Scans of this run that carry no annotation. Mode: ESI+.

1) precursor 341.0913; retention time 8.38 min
#m/z (Th)|RelativeIntensity
91.0574|55
98.9760|58
229.0409|88
247.0567|91
298.9437|100

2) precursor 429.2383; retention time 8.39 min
#m/z (Th)|RelativeIntensity
81.0694|5
149.0231|13
165.0877|5
325.0406|5
369.0431|10
369.1961|11
383.3301|12
387.2090|8
405.9408|3
429.2444|100

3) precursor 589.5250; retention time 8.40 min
#m/z (Th)|RelativeIntensity
59.0625|24
413.2661|5
589.5258|100

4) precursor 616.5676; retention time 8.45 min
#m/z (Th)|RelativeIntensity
88.1133|55
102.1281|10
314.2764|3
327.2888|4
328.2924|11
329.2967|7
341.3049|1
343.3083|2
497.3786|2
556.0961|2
581.0729|2
581.5378|56
599.4042|1
616.5646|100

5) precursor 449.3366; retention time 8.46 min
#m/z (Th)|RelativeIntensity
59.0626|87
59.0844|4
296.9848|3
388.9341|2
449.3351|100

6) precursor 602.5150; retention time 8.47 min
#m/z (Th)|RelativeIntensity
88.1133|40
427.3133|6
482.2204|2
482.3093|4
483.3725|1
602.5214|100

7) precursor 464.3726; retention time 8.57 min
#m/z (Th)|RelativeIntensity
74.0973|33
88.1150|12
149.0201|16
149.0275|5
181.0232|3
225.0456|14
229.9285|3
343.0188|24
429.0914|27
431.0700|13
431.0920|9
447.1099|20
447.3361|9
447.3587|27
464.3687|100

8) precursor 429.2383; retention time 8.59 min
#m/z (Th)|RelativeIntensity
88.1130|5
102.1257|1
165.0860|1
183.1200|3
219.1328|1
309.0590|5
324.9974|10
369.1919|15
383.3318|32
387.0123|4
429.2399|100

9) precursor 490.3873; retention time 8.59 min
#m/z (Th)|RelativeIntensity
83.0891|4
83.1077|3
100.1128|46
164.9572|3
257.8480|4
309.2141|4
371.2429|32
385.9468|2
386.0494|2
391.2805|8
393.3170|7
393.9330|3
410.3737|3
430.0213|2
490.3885|100

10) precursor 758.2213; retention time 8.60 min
#m/z (Th)|RelativeIntensity
73.0488|1
147.0653|2
149.0450|2
207.0322|2
221.0847|6
225.0431|1
239.0956|1
266.9997|1
281.0518|24
295.1027|2
299.0623|6
324.9868|1
326.9650|2
341.0187|12
355.0698|10
359.0286|2
369.1203|1
400.9852|1
415.0369|10
429.0890|16
475.0048|1
503.1078|24
563.0732|1
741.1942|1
755.7875|1
758.2202|100

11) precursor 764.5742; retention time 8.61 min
#m/z (Th)|RelativeIntensity
102.1284|4
184.0731|5
223.0797|3
281.0493|3
282.0519|2
283.0509|9
284.0474|5
285.0459|5
301.0588|4
302.0648|3
303.0609|2
340.2884|2
343.0164|3
344.0215|3
345.0136|3
357.0672|4
358.0645|3
419.0305|4
420.0292|3
431.0898|3
432.0788|3
433.0820|3
434.0863|2
435.0796|3
505.1037|4
506.1035|4
507.1072|7
508.0984|3
509.1028|5
579.5320|100

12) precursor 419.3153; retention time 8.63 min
#m/z (Th)|RelativeIntensity
71.0865|18
149.0253|95
252.9948|24
254.9944|12
275.1513|6
275.1694|19
298.9413|20
299.0170|7
402.3432|23
419.3092|100

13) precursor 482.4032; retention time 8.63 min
#m/z (Th)|RelativeIntensity
88.1125|9
89.0608|22
133.0853|14
157.1332|6
283.1732|100
441.3407|10
465.3675|40
465.3797|45

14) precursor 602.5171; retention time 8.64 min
#m/z (Th)|RelativeIntensity
88.0768|1
88.1134|47
346.1492|2
585.4076|4
602.5107|100

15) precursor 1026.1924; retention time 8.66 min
#m/z (Th)|RelativeIntensity
149.0447|1
221.0862|2
281.0529|1
355.0760|1
415.0416|2
429.0879|1
460.9533|1
475.0032|1
534.9674|1
549.0251|1
594.9441|2
608.9890|2
609.0067|1
654.9092|1
668.9531|1
683.0096|4
697.0757|1
728.9291|5
742.9742|5
757.0383|2
816.9941|10
831.0176|1
831.0474|2
905.0654|28
993.1339|29
1009.1672|8
1009.2454|1
1026.1844|100

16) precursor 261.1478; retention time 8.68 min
#m/z (Th)|RelativeIntensity
71.9540|3
98.9764|100
99.0078|4
99.9794|32
101.0085|5
101.9541|4
113.0605|4
116.9888|10
140.0010|19
140.9847|4
141.0047|20
141.0395|15
143.0533|5
158.9953|27
159.0326|23
159.0519|5
159.9651|7
160.0010|23
160.0357|14
177.0066|7
177.0389|4
178.0106|9
178.0476|8
180.9818|3
200.0273|8
200.9751|7
201.0018|10
201.0260|7
201.0394|6
201.0583|10
201.0959|7
220.1020|4
226.1133|4
226.1841|11
242.9789|4
244.1167|3

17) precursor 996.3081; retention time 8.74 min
#m/z (Th)|RelativeIntensity
223.0683|1
266.9983|1
281.0512|3
297.0841|1
299.0666|1
341.0185|5
355.0694|17
359.0249|1
371.1015|22
415.0432|1
429.0883|10
445.1193|14
503.1061|1
519.1402|3
876.4324|1
961.7004|1
979.7191|1
979.7316|1
996.3107|100

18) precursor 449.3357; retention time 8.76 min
#m/z (Th)|RelativeIntensity
59.0627|99
389.0903|2
404.9747|3
449.3413|100

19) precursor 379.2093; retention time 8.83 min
#m/z (Th)|RelativeIntensity
88.1130|2
98.9758|3
149.0227|37
154.9330|9
172.9421|15
196.9417|6
214.9535|100
232.9647|21
249.0708|3
256.9644|25
257.0009|13
257.9636|3
258.9453|17
258.9662|22
260.9580|2
274.9758|15
275.0125|14
276.9738|20
318.9720|2
318.9980|5
319.0767|3
319.1536|5
337.0165|2
379.2122|24

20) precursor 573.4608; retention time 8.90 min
#m/z (Th)|RelativeIntensity
59.0615|15
59.0708|3
182.1845|10
183.2144|6
236.1940|2
573.4659|100

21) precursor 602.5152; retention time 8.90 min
#m/z (Th)|RelativeIntensity
88.1131|55
240.2720|2
313.3426|15
602.5120|100

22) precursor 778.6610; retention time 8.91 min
#m/z (Th)|RelativeIntensity
193.0171|3
209.0098|3
221.0472|11
237.0407|8
253.0398|3
373.1088|3
461.2805|3
473.3317|15
479.3032|4
489.3205|3
491.3443|18
507.3266|3
725.6171|7
731.5814|4
743.6199|100
760.6485|7
761.6320|29
778.6569|83

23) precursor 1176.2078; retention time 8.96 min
#m/z (Th)|RelativeIntensity
221.0797|4
608.9932|4
742.9626|2
742.9816|4
757.0050|2
788.8884|8
802.9183|2
802.9329|4
876.9605|10
890.9994|9
965.0262|48
979.0775|4
1053.1013|97
1069.1311|100
1141.1288|4
1141.1711|15
1141.2278|3
1159.1729|21
1176.2069|99

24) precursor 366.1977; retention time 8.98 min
#m/z (Th)|RelativeIntensity
88.1129|48
149.0251|4
201.0450|13
219.0643|3
279.0927|100
295.2248|5
305.9698|3
313.2396|4
331.2596|4
349.2055|3
349.2631|6
349.2927|9
366.1977|23

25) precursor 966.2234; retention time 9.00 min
#m/z (Th)|RelativeIntensity
147.0634|2
207.0328|1
221.0838|5
266.9977|1
281.0553|3
341.0235|2
355.0699|1
400.9925|2
413.2576|1
415.0310|2
429.0946|1
460.9425|1
475.0193|2
489.0571|2
534.9640|4
549.0110|2
594.9254|5
594.9583|1
608.9949|4
623.0332|2
637.0759|1
668.9515|9
682.9977|8
683.0317|2
697.0837|1
757.0215|12
757.0562|1
771.0703|7
771.1195|1
845.0591|2
845.1045|18
906.2828|1
933.1660|34
949.1953|21
963.1230|4
966.2249|100

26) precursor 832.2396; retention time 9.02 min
#m/z (Th)|RelativeIntensity
147.0650|1
207.0319|1
221.0841|6
239.0950|1
266.9987|2
281.0512|11
295.1033|1
299.0612|3
326.9660|1
341.0175|5
355.0705|37
359.0285|1
400.9848|1
415.0361|5
429.0887|7
489.0551|1
503.1071|7
577.1267|4
815.2133|2
829.5645|1
832.2390|100

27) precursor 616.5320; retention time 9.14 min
#m/z (Th)|RelativeIntensity
102.1291|100
581.3745|31

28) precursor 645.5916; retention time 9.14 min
#m/z (Th)|RelativeIntensity
71.0847|5
98.9828|4
183.2090|18
281.1818|12
463.3852|24
645.5920|100

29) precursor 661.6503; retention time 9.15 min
#m/z (Th)|RelativeIntensity
346.3365|9
360.3534|11
626.6129|100
644.5714|2
661.6503|5

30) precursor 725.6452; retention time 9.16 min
#m/z (Th)|RelativeIntensity
59.0615|10
335.1250|18
335.2416|2
413.2703|1
665.5157|2
708.5297|6
708.5823|6
725.6384|100

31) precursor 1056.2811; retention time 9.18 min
#m/z (Th)|RelativeIntensity
221.0801|1
221.0861|2
281.0486|5
355.0685|5
397.2899|1
400.9753|1
429.0934|2
474.9922|2
489.0522|2
534.9725|8
549.0198|1
608.9736|6
608.9918|4
665.6494|6
668.9503|8
683.0071|10
742.9852|2
757.0165|5
771.0684|6
771.0994|2
786.0051|1
845.0717|2
845.1168|11
919.1240|5
933.1633|30
949.1976|18
949.2273|7
1007.2126|6
1011.8966|3
1021.2318|2
1039.2456|9
1039.2642|4
1056.2700|100

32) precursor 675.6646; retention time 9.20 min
#m/z (Th)|RelativeIntensity
360.3523|31
640.6287|100
658.6384|3
675.6635|16

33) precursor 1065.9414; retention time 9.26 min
#m/z (Th)|RelativeIntensity
149.0232|11
167.0335|3
261.1486|3
279.1582|7
360.3519|5
391.2837|100
408.3106|4
640.6266|73
658.6361|4
675.6627|28
1065.9382|25

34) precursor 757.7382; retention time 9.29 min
#m/z (Th)|RelativeIntensity
100.1133|28
337.2405|31
338.2434|23
355.2496|14
356.2540|9
398.2940|3
416.3065|3
696.5825|6
697.5821|100
715.5991|6
757.7387|96

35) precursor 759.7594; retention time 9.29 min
#m/z (Th)|RelativeIntensity
100.1123|7
101.1193|2
102.0941|2
102.1289|76
337.2462|6
338.2482|5
355.2549|3
503.1135|3
696.5573|2
696.5856|5
697.5856|4
699.5933|11
759.7549|100

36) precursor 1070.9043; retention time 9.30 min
#m/z (Th)|RelativeIntensity
413.2654|94
663.4506|5
680.6175|100
1070.8911|72

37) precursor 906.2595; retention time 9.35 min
#m/z (Th)|RelativeIntensity
147.0657|1
207.0319|1
221.0842|5
225.0427|1
239.0946|1
266.9986|1
281.0508|5
295.1029|2
299.0608|1
341.0176|6
355.0696|18
359.0275|1
369.1211|1
400.9837|1
415.0358|2
429.0879|25
489.0535|1
503.1061|3
577.1233|1
651.1431|1
889.2285|2
903.3441|1
906.2553|100

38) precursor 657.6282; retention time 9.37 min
#m/z (Th)|RelativeIntensity
266.9814|2
267.1728|6
281.0117|6
282.0157|12
298.0183|4
309.0404|22
310.0403|28
325.0368|2
326.0388|4
327.0616|9
328.0578|4
359.3553|19
384.3227|27
384.3515|10
412.3540|10
439.3782|8
440.3839|53
496.4393|25
580.3408|9
592.3709|100
610.3687|6
622.4120|6
622.4300|18
639.6209|96
640.4366|34
657.6224|23

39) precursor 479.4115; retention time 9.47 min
#m/z (Th)|RelativeIntensity
88.1132|100
89.1163|23

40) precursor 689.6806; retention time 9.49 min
#m/z (Th)|RelativeIntensity
360.3514|8
374.3682|9
654.6430|100
672.6602|3
689.6749|15

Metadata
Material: lipid standards
Run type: standard
Method: reversed phase LC-QTOF
Title: Metabolomics Workbench ST000758 - GNPS - Effects of caloric restriction in HCR/LCR rats
MassIVE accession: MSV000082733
